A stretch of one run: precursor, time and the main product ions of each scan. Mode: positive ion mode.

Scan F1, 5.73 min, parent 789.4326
#1 86.0919,19.2
#2 169.1317,23.0
#3 229.1539,100.0
#4 316.1296,34.4
#5 326.1732,27.5
#6 373.1522,37.7
#7 454.2316,17.4
#8 458.2414,15.8
#9 486.2367,17.8
#10 537.2687,26.3

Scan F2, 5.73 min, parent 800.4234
#1 70.0601,18.4
#2 86.0914,15.2
#3 169.1315,17.3
#4 229.1547,100.0
#5 230.1576,16.5
#6 316.1276,21.0
#7 373.1506,28.6
#8 458.2382,15.0
#9 480.2252,15.5
#10 486.2362,14.0

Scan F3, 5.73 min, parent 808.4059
#1 229.1558,100.0
#2 487.2486,53.7
#3 523.2375,41.7
#4 523.7430,38.7
#5 524.2391,22.5
#6 531.7456,17.0
#7 587.2675,20.9
#8 624.2930,22.8
#9 637.7917,37.7
#10 808.4100,19.1

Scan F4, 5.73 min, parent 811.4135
#1 229.1548,100.0
#2 316.1295,26.5
#3 487.2457,66.1
#4 487.7483,32.0
#5 523.2371,71.2
#6 523.7379,29.9
#7 587.2675,28.0
#8 623.7950,39.2
#9 637.7929,27.1
#10 811.4156,46.3

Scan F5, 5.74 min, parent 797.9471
#1 70.0608,12.5
#2 86.0919,13.5
#3 169.1324,14.1
#4 229.1535,100.0
#5 230.1568,17.9
#6 316.1310,28.6
#7 373.1519,34.4
#8 458.2405,16.4
#9 486.2386,12.9
#10 555.2798,15.5

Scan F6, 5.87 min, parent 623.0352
#1 209.0795,33.5
#2 267.1189,36.3
#3 349.1712,32.4
#4 379.1814,32.4
#5 455.9892,37.9
#6 477.9922,64.8
#7 540.0081,100.0
#8 623.0302,57.2

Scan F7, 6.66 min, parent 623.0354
#1 137.0568,24.6
#2 209.0785,48.7
#3 279.1230,25.9
#4 307.1179,25.4
#5 393.9697,26.7
#6 415.9756,29.3
#7 477.9881,35.3
#8 540.0046,100.0
#9 621.4202,25.0
#10 623.0375,80.1

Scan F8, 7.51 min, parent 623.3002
#1 139.0792,68.0
#2 181.0482,52.8
#3 181.0829,70.4
#4 193.0806,53.6
#5 237.1097,72.0
#6 293.1363,52.0
#7 331.9503,60.0
#8 477.9980,65.6
#9 540.0092,100.0
#10 558.0146,83.2

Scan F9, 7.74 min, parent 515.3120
#1 86.0913,9.5
#2 104.1038,40.9
#3 105.1046,4.0
#4 123.0398,5.7
#5 146.9796,24.4
#6 313.2745,40.9
#7 314.2756,7.7
#8 459.2495,100.0
#9 460.2523,13.8
#10 478.3349,4.9

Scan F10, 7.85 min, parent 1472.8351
#1 214.1204,12.3
#2 282.1819,13.1
#3 328.1650,25.6
#4 496.2479,22.8
#5 497.2319,20.4
#6 592.3141,22.9
#7 609.3357,100.0
#8 610.3347,69.2
#9 611.3303,26.8
#10 770.9337,15.5

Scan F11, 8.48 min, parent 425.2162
#1 121.0625,7.6
#2 123.0381,12.3
#3 123.0829,5.4
#4 237.1132,4.5
#5 295.1536,4.4
#6 324.3268,100.0
#7 325.3293,19.4
#8 423.2378,5.5
#9 425.2143,5.8

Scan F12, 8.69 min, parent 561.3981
#1 97.0606,5.4
#2 193.0859,4.6
#3 561.3975,100.0

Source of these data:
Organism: Homo sapiens
Acquired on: maXis
Sample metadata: method: Bruker maXis Impact II, C18 reversed-phase LC-MS/MS; clinical group: cystic fibrosis; material: sputum; extract: ethyl acetate and methanol
Dataset: Longitudinal CF Sputum Samples
Keywords: Cystic Fibrosis
